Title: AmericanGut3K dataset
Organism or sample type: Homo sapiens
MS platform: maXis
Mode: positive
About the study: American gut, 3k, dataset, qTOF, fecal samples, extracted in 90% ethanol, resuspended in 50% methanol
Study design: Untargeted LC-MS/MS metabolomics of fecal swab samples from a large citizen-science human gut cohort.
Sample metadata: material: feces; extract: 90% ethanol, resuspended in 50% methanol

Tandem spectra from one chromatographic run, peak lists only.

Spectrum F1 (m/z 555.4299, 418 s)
-----
  255.2333|100
  537.4008|22
  256.2366|18
  555.4304|10
  538.4044|7
  133.0879|3
  89.0623|3
-----

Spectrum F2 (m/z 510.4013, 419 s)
-----
  255.2334|100
  256.2369|18
  493.3739|17
  510.4014|11
  494.3768|4
  89.0620|2
  133.0874|2
-----

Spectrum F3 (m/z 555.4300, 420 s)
-----
  255.2333|100
  256.2367|17
  537.4008|16
  555.4315|7
  538.4044|5
  133.0879|3
  89.0616|3
  257.2397|2
-----

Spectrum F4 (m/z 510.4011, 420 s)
-----
  255.2330|100
  256.2362|18
  493.3729|15
  510.3998|11
  494.3770|5
  133.0889|2
-----

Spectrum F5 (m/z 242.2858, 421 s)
-----
  242.2856|100
  227.1190|2
  85.0991|1
  157.0742|1
  98.9774|1
  163.0320|1
  183.1749|1
  207.0494|1
-----

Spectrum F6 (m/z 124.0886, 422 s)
-----
  124.0891|100
  83.0631|5
  80.0517|5
-----

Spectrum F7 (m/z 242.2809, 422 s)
-----
  242.2844|100
  85.1035|3
  111.1166|1
  99.1023|1
  83.0851|1
  231.0501|1
-----

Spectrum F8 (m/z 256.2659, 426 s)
-----
  256.2639|100
  239.1504|5
  193.1551|3
  214.2537|3
  161.1268|2
  239.2371|2
  121.1016|2
  231.8703|2
  88.0768|2
  157.0630|2
  239.2102|2
  121.0680|2
  98.1089|2
-----

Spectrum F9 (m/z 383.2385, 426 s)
-----
  383.2434|100
  127.1107|21
  137.0051|20
  183.1737|18
  93.0751|14
  241.1029|13
  212.1225|13
  241.1483|13
  184.1687|12
  205.1971|12
  261.2526|11
  95.0903|10
  146.0844|10
  249.0249|9
-----

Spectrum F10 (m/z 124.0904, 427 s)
-----
  124.0890|100
  83.0631|5
  81.0704|4
  84.0583|4
-----

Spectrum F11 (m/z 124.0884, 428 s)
-----
  124.0886|100
  100.9443|3
  97.9540|3
-----

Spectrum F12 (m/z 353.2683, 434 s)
-----
  331.3048|100
  131.0885|15
  97.0685|14
  125.1321|14
  85.0500|12
  314.3061|12
  151.0903|10
  332.2933|10
  132.9637|10
  83.0896|9
  121.0697|9
  337.1541|9
  293.0980|9
  240.0718|9
-----

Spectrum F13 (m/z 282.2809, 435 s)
-----
  265.2615|100
  133.0868|47
  151.1475|44
  86.0794|41
  97.0677|41
  121.0976|35
  129.1110|34
  123.1189|33
  81.0751|32
  165.1689|31
  153.1616|30
  83.0874|29
  262.0048|28
  156.1400|26
-----

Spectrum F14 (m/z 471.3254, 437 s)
-----
  471.3321|100
  469.3044|12
  236.2218|4
  221.1382|4
  324.0226|4
  81.0740|4
  133.0822|4
  159.1150|3
  199.1410|3
  233.2214|3
  237.2087|3
  287.0849|3
  123.1156|3
  133.1033|3
-----

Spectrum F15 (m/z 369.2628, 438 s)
-----
  265.8515|100
  325.2642|88
  307.2678|78
  135.1089|61
  295.2347|56
  163.1108|54
  367.3219|54
  276.9928|51
  213.0625|44
  283.1725|41
  158.1100|39
-----

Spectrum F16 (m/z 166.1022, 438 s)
-----
  166.1008|100
  124.0881|52
  125.0860|13
  84.0462|5
-----

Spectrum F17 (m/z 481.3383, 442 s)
-----
  283.2646|100
  284.2673|29
  133.0877|21
  89.0623|20
  177.1131|17
  87.0478|4
  479.3361|3
  95.0904|3
  285.2766|3
  155.1012|3
  239.2372|3
  199.1732|3
  131.0738|2
  199.1320|2
-----

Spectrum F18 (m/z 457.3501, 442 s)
-----
  457.3498|100
  283.2656|28
  133.0891|10
  284.2687|6
  177.1146|5
  89.0615|5
  285.2704|2
  265.1591|2
  307.2599|2
  368.3390|2
  102.0698|2
  87.0502|2
  131.0726|2
  370.2773|2
-----

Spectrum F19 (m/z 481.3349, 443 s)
-----
  283.2635|100
  133.0878|19
  284.2679|18
  89.0623|18
  177.1134|10
  87.0470|3
  239.2395|3
  221.1414|3
  199.1699|2
-----

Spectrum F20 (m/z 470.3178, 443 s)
-----
  283.2639|100
  284.2679|25
  133.0859|12
  470.3205|12
  285.2693|7
  239.2388|6
  377.2069|6
  83.0877|5
  81.0722|5
  188.1028|4
  85.1040|4
  351.2010|4
  232.1275|3
  109.1051|3
-----

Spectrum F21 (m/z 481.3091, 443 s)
-----
  481.3079|100
  283.2643|49
  284.2684|11
  133.0872|10
  89.0623|8
  177.1126|6
  221.1413|3
  239.2369|2
  155.1021|1
  285.2711|1
-----

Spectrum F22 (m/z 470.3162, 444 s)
-----
  283.2639|100
  284.2681|21
  239.2392|9
  470.3178|6
  133.0874|5
  188.1081|4
  81.0714|4
  144.0801|4
  89.0627|3
  177.1115|3
  166.0917|3
  137.1361|2
  221.1401|2
-----

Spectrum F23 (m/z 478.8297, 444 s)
-----
  283.2643|100
  133.0863|19
  284.2681|17
  89.0617|15
  177.1123|5
  470.3167|4
  239.2398|4
  210.1179|3
  221.1430|3
  285.2695|3
  87.0454|3
  124.0805|3
  146.1021|3
  83.0876|2
-----

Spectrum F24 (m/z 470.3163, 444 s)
-----
  283.2640|100
  284.2641|18
  133.0857|12
  89.0606|11
  239.2369|9
  470.3167|6
  144.0793|4
  283.2173|4
  85.1043|4
  285.2675|3
  166.0878|3
  377.2133|3
  265.1715|3
  99.0840|2
-----

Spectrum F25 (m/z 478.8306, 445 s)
-----
  283.2638|100
  284.2658|25
  133.0885|21
  255.2362|19
  89.0619|11
  155.1008|11
  239.2422|11
  177.1117|9
  221.1328|5
  171.1411|4
  298.1805|4
  371.2234|4
  125.1392|4
  377.2157|3
-----

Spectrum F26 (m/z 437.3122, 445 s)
-----
  283.2650|100
  89.0620|30
  284.2680|15
  133.0883|14
  98.9854|13
  177.1145|11
  239.2368|5
  221.1410|4
  175.0931|4
  95.0871|3
  309.1849|3
  434.7901|3
  83.0937|3
  109.1023|3
-----

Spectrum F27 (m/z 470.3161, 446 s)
-----
  283.2647|100
  284.2610|19
  89.0613|10
  239.2384|10
  133.0897|8
  240.2437|6
  110.1070|6
  210.1173|6
  188.1001|5
  107.0900|4
  123.1186|4
  177.1169|4
  377.2261|3
  243.1504|3
-----

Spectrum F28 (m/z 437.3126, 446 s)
-----
  283.2639|100
  133.0868|51
  98.9862|34
  284.2656|27
  89.0631|25
  377.2628|13
  177.1114|10
  87.0468|9
  261.2601|7
  435.2939|7
  100.9924|6
  95.0884|6
  134.0916|6
  109.1050|5
-----

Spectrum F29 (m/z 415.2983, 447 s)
-----
  283.2655|100
  133.0888|27
  89.0619|24
  284.2705|17
  177.1116|16
  97.1038|9
  85.1021|8
  221.2276|7
  239.2339|6
  151.1503|5
  355.2817|5
  87.0468|5
  95.0889|4
  131.0676|4
-----

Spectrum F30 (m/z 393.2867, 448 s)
-----
  283.2622|100
  89.0610|47
  133.0857|36
  239.2428|21
  85.1043|19
  95.0867|15
  109.1052|15
  284.2651|14
  123.1194|12
  302.1990|12
  285.2625|12
  177.1106|12
  97.1039|11
  155.1019|10
-----
